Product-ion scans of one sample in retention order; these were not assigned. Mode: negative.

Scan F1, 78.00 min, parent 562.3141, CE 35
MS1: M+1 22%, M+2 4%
269.1114(16) 270.1514(17) 432.2498(7) 503.6032(17) 504.4108(100) 546.1465(4)

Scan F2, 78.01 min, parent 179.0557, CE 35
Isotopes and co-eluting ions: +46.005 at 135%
88.9097(17) 112.9924(4) 116.9956(9) 118.9181(21) 134.9710(9) 142.9578(12)
158.9830(20) 161.0351(100) 164.0769(63)

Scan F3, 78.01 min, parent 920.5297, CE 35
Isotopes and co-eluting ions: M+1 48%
335.3746(23) 468.3934(27) 590.2210(19) 606.3282(25) 635.0010(15) 635.9110(11)
680.7429(34) 753.6612(30) 763.2492(17) 816.4011(42) 834.2342(40) 842.7057(62)
849.5400(18) 860.9066(29) 874.7951(73) 883.5818(32) 893.6432(13) 902.4808(100)

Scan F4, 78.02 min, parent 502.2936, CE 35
277.3190(100) 456.1326(22)

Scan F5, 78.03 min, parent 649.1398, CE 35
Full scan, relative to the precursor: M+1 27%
249.0956(10) 323.1451(8) 360.9958(8) 416.6682(31) 427.4307(7) 503.4272(9)
537.4466(5) 563.2764(9) 568.3556(7) 576.6464(34) 577.2845(14) 582.2562(6)
585.7095(12) 588.8630(22) 590.3159(5) 603.1539(12) 604.5962(24) 605.9826(100)
614.0835(16) 623.4808(9) 630.0708(5) 631.6290(4)

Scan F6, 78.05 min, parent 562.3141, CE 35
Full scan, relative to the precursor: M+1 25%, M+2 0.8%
269.1022(12) 270.1254(16) 432.2324(5) 502.3897(8) 503.4257(13) 504.4537(100)

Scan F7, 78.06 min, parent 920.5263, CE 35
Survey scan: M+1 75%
546.5077(20) 590.6002(100) 592.3294(26) 628.6562(61) 647.1575(61) 664.3394(27)
666.1576(49) 749.3293(52) 755.7957(15) 759.9583(81) 793.4005(41) 805.4551(32)
821.5561(20)

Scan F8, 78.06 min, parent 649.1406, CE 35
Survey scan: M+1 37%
257.2709(5) 336.3328(6) 376.4590(5) 409.4881(8) 501.3704(6) 520.5477(9)
549.3843(10) 565.5094(14) 587.7175(6) 593.9158(7) 603.4183(20) 604.1949(11)
605.1614(27) 606.2148(100) 607.3122(5) 618.4492(5) 631.6090(74) 632.5042(12)

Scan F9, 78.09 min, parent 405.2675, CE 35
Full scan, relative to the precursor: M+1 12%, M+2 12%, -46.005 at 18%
341.3983(40) 359.2121(100) 387.2545(17)

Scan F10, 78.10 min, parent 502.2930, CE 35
277.2619(100) 456.2384(10)

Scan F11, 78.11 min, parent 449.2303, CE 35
153.0190(100) 170.9999(5) 403.1848(14) 413.1679(5) 431.2159(17)

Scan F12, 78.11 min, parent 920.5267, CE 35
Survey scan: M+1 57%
390.8418(15) 477.3234(12) 532.3786(20) 537.6119(24) 551.4918(20) 606.7653(20)
635.1164(13) 699.3594(25) 751.7836(21) 774.2354(17) 788.8251(18) 848.7748(27)
853.5340(100) 875.3839(83) 876.2270(17) 885.2308(22) 889.3740(24) 891.8832(72)
895.8116(40) 899.6568(81) 903.5674(37) 913.8604(19)

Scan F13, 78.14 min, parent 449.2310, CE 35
152.9215(100) 403.0639(5) 431.0498(6)

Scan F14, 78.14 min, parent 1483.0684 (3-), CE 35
944.8865(29) 1275.4951(20) 1441.2740(10) 1448.4164(100)

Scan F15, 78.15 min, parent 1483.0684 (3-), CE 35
1311.4094(23) 1465.5137(49) 1944.1127(100)

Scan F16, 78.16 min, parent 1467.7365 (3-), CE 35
1285.7214(4) 1289.8613(5) 1295.5134(10) 1310.3201(7) 1350.9729(5) 1428.2019(19)
1432.6359(7) 1438.3048(100) 1442.9541(33) 1446.6630(10) 1447.3199(23) 1452.7628(12)
1943.9559(12) 1965.8323(16)

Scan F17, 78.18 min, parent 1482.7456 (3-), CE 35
1116.8271(100)

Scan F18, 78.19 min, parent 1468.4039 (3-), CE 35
1296.0118(12) 1310.5635(7) 1351.3881(5) 1422.5956(6) 1428.7020(13) 1432.7192(18)
1437.7887(9) 1438.6517(100) 1441.2360(4) 1443.3132(29) 1447.4478(34) 1453.1733(23)
1829.3396(5) 1944.6637(9) 1966.2416(15)

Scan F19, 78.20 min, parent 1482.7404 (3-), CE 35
620.1062(16) 1285.0430(7) 1461.1006(100) 1462.7101(9) 1874.1542(16) 1923.9792(17)

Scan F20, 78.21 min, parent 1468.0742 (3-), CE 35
1289.7662(5) 1294.7434(5) 1295.5889(21) 1310.4209(13) 1328.1552(7) 1365.8309(8)
1410.0801(5) 1422.4093(5) 1428.1115(12) 1432.6223(20) 1437.2362(7) 1438.4161(100)
1441.2513(6) 1442.9750(19) 1447.0497(38) 1452.9949(16) 1829.3527(7) 1836.0812(4)
1943.9796(22) 1965.7654(11)

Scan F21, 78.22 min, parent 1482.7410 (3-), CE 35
965.1162(100) 1005.7188(41) 1070.8311(72) 1438.4705(38) 1465.0499(23) 1988.4998(16)

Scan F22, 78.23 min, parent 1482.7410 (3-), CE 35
1298.2314(100)

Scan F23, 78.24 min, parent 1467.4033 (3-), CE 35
1295.8218(11) 1310.3057(8) 1351.1927(5) 1428.6088(9) 1432.9740(14) 1437.3346(8)
1438.5522(100) 1443.3046(22) 1447.3186(28) 1453.2130(13) 1829.6119(6) 1944.2281(12)
1965.9363(10) 1966.5779(5)

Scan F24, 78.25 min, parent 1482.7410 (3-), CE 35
680.3563(16) 1152.1089(13) 1457.3606(100) 1989.4659(20)

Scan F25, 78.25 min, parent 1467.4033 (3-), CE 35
620.1978(5) 923.4862(5) 1134.3882(9) 1239.2151(5) 1300.4822(15) 1327.5071(9)
1356.4248(7) 1359.8745(8) 1414.3885(12) 1431.3512(8) 1437.0071(35) 1438.2153(100)
1442.8571(80) 1508.4623(9) 1584.6740(5) 1828.8508(5) 1851.6448(10) 1934.8241(22)
1943.5417(46) 1965.6827(12)

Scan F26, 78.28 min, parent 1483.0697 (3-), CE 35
1324.9884(100)

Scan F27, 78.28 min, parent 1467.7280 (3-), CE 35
682.7234(9) 1046.5936(7) 1309.8516(22) 1327.7466(10) 1340.8812(16) 1345.1079(10)
1377.0288(6) 1426.9186(15) 1432.3575(28) 1438.2545(100) 1441.1577(8) 1442.7518(14)
1446.9125(44) 1450.3374(7) 1452.8342(17) 1578.8811(6) 1814.0095(8) 1820.4252(6)
1943.7579(29) 1950.9832(13) 1956.9607(12) 1965.5863(23)

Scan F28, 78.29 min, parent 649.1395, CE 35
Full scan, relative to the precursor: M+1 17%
257.9432(7) 351.3635(11) 427.5215(8) 445.4137(19) 456.3890(10) 460.4442(5)
469.1228(9) 475.3573(14) 532.5101(13) 563.0054(7) 574.6676(9) 595.6915(8)
603.2359(12) 605.1445(100) 613.1295(10) 631.3774(16)

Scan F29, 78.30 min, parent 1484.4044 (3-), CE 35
1152.2522(24) 1305.8511(13) 1312.0734(69) 1444.5128(100) 1448.9065(7) 1463.4485(16)
1509.4088(16) 1657.7272(9) 1915.5281(7) 1967.9432(42) 1968.5759(77)

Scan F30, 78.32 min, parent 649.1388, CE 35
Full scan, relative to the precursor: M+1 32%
342.0717(5) 485.0417(9) 533.5787(5) 562.1701(9) 565.0574(7) 605.3674(100)
617.6412(4) 631.7165(7)

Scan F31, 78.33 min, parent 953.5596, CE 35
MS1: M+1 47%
595.6534(13) 669.2894(29) 679.7595(13) 737.2916(12) 769.2990(13) 780.6231(16)
785.1120(14) 807.7863(100) 836.9875(23) 903.0178(78) 935.3342(8)

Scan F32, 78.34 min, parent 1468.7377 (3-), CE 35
1295.9639(15) 1310.7976(6) 1428.6390(6) 1432.7664(19) 1437.3431(7) 1438.7823(100)
1443.4531(23) 1447.3099(37) 1448.0236(6) 1453.0948(13) 1851.5385(5) 1944.1332(11)
1966.1628(12)

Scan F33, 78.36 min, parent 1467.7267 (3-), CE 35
1295.6193(17) 1351.1841(6) 1426.5594(6) 1428.4221(7) 1432.4730(12) 1436.9106(8)
1438.4098(100) 1442.9861(26) 1447.0854(26) 1452.9733(12) 1943.8762(10) 1965.8539(15)

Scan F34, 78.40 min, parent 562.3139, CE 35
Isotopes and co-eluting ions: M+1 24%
502.3524(100)

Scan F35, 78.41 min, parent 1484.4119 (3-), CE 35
1378.7134(17) 1463.1794(100) 1608.4003(39) 1677.6179(15) 1725.4211(17) 1944.0050(11)
1965.6667(5) 1968.6526(9)

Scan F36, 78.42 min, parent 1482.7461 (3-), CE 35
682.8501(100)

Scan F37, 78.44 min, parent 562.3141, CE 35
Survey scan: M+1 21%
269.2136(5) 502.3558(100)

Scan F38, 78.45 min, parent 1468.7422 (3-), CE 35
1295.7810(16) 1310.5000(9) 1428.6713(10) 1432.7939(15) 1437.2784(6) 1438.6394(100)
1443.3728(23) 1447.4093(35) 1453.2426(16) 1829.5975(4) 1943.8204(5) 1944.5643(6)
1966.5028(9)

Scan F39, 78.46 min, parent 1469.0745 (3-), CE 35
1296.3419(14) 1310.9573(7) 1351.4044(4) 1429.0381(12) 1433.0442(14) 1437.5011(6)
1438.9271(100) 1441.5988(5) 1443.6490(24) 1447.7618(32) 1453.5511(22) 1830.2565(4)
1944.6287(14) 1966.4895(9)

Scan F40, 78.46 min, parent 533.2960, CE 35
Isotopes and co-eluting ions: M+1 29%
247.0218(5) 251.2249(38) 253.1605(9) 357.2536(12) 448.0559(4) 457.2315(4)
487.1989(100) 489.1092(9) 489.7224(10) 496.4424(7) 498.2432(12) 501.0364(10)
515.4899(13)

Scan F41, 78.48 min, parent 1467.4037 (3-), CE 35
1208.9441(28) 1249.9719(9) 1295.4141(13) 1296.2078(12) 1327.6843(11) 1362.3713(37)
1404.0547(10) 1428.0201(9) 1432.3317(34) 1437.0006(10) 1438.0411(100) 1438.6835(28)
1439.8226(17) 1441.2756(28) 1442.8998(95) 1446.9825(11) 1452.7960(12) 1508.6637(19)
1835.8793(13) 1928.4822(13) 1943.8063(21) 1965.7279(21)

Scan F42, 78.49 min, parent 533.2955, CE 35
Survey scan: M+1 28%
201.2523(4) 251.2754(50) 298.9847(4) 459.4525(6) 487.2178(100) 497.1801(4)
498.3029(4) 500.9846(5)

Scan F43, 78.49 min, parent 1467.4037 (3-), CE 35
1296.1729(11) 1310.8821(10) 1351.4666(5) 1428.7993(6) 1432.6438(5) 1433.4485(8)
1437.8077(5) 1438.9479(100) 1443.3073(13) 1443.9221(15) 1447.6884(32) 1453.5367(17)
1829.9386(4) 1944.7208(13) 1966.3746(9)

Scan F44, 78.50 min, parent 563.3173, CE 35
269.1670(75) 431.1187(7) 503.4277(100)

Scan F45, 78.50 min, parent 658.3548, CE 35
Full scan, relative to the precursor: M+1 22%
362.2903(21) 393.2591(37) 395.0352(15) 423.2778(16) 427.3315(24) 440.4645(100)
562.3404(15) 574.3873(31) 612.2017(88) 614.6015(20) 627.4022(14) 631.6103(45)
640.2333(49)

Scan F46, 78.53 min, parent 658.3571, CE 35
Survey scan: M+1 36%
236.1260(17) 265.2573(17) 295.1519(11) 468.4296(51) 476.2588(37) 506.1395(14)
509.0669(15) 520.2584(11) 529.4066(10) 538.9626(14) 552.5252(12) 562.4972(44)
570.5783(19) 586.3148(16) 612.2333(100) 614.1674(11) 620.4260(23) 622.1353(19)
623.4266(20) 634.8956(14) 639.8758(10) 640.5345(95)

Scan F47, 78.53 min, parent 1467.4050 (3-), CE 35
1372.2356(11) 1427.9948(100) 1432.1279(23) 1438.0570(56) 1451.9651(15) 1943.6370(54)

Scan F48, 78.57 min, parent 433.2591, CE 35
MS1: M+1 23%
144.9350(100) 287.2676(9) 387.1153(11) 415.3003(5)

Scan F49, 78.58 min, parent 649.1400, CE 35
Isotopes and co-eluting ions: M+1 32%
326.1359(6) 329.3415(5) 409.2186(12) 476.0703(5) 595.5930(22) 603.2017(19)
604.5732(68) 605.6913(22) 606.3925(100) 618.2094(4) 620.2112(18) 631.5908(78)
642.0596(21)

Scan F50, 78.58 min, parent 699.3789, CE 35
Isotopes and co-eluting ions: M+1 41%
397.2517(20) 445.3539(4) 653.1895(100) 653.7987(9)

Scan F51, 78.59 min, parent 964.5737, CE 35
301.0599(14) 468.4050(16) 615.8067(37) 618.4289(17) 679.8008(69) 686.3755(36)
766.5229(22) 783.3494(21) 802.3530(17) 803.4233(36) 818.9545(11) 845.7234(29)
876.6486(13) 886.6996(100) 903.0681(78) 920.4286(32) 946.5308(41)

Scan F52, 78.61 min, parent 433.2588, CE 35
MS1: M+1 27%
145.0496(100) 163.0123(4) 287.2867(15) 387.0719(10) 415.3782(5) 418.1693(4)

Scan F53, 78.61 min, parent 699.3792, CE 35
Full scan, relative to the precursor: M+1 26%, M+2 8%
397.2241(7) 652.7778(9) 653.3884(100)

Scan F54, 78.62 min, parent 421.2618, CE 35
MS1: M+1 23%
153.1316(9) 321.3900(7) 325.2586(22) 329.2181(8) 339.3505(42) 349.1181(6)
355.2224(7) 357.2334(100) 359.2997(7) 375.1274(14) 376.0198(6) 377.1322(10)
383.2228(5) 403.4141(26)

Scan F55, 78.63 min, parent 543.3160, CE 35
211.2401(8) 219.2807(9) 221.2691(55) 257.0814(34) 275.2703(11) 293.2986(44)
344.0343(8) 383.2913(9) 427.4658(15) 431.0392(22) 447.2367(12) 463.3460(13)
483.9647(12) 486.4312(9) 497.0790(100) 497.8537(13) 498.9010(8) 513.1888(19)
515.4744(16) 523.4826(17) 524.9077(15) 526.1872(13)

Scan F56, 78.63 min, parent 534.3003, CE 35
234.8690(7) 251.2308(15) 252.2678(30) 254.1967(6) 460.4123(11) 476.4125(37)
488.1681(100) 489.5079(6) 496.4987(10) 498.2293(19) 514.2912(6) 516.0947(7)

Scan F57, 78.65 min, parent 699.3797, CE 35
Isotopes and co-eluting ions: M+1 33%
397.2565(5) 654.1409(100)

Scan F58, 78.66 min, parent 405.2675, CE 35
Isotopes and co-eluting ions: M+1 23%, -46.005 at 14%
341.2957(14) 359.2746(100) 387.4356(7)

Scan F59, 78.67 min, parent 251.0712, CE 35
100.9848(20) 124.0859(9) 135.0994(8) 136.9030(17) 148.9951(16) 151.0266(8)
161.0211(6) 163.1615(5) 167.2068(6) 169.1267(5) 177.0537(6) 195.2064(5)
205.2502(34) 207.0455(45) 208.0920(50) 209.1477(38) 222.2610(17) 223.2289(72)
223.9964(12) 233.2872(100) 235.0423(7) 236.0231(10)

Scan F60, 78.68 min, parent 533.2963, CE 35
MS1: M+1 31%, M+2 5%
236.0963(5) 251.2496(4) 252.1650(20) 383.4104(5) 387.4081(6) 397.8843(5)
416.9291(7) 476.2230(10) 481.5296(5) 488.1680(100) 489.2128(8) 498.4506(15)
499.3646(13) 502.3787(6) 516.3112(21) 516.9175(7)

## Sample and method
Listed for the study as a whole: Petroselinum crispum, blank sample
Acquired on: LTQ-FT (Thermo Fisher Scientific)
This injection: cultivar: Paramount; tissue: shoot; organism: Petroselinum crispum
Study: LC-MS analysis of parsley
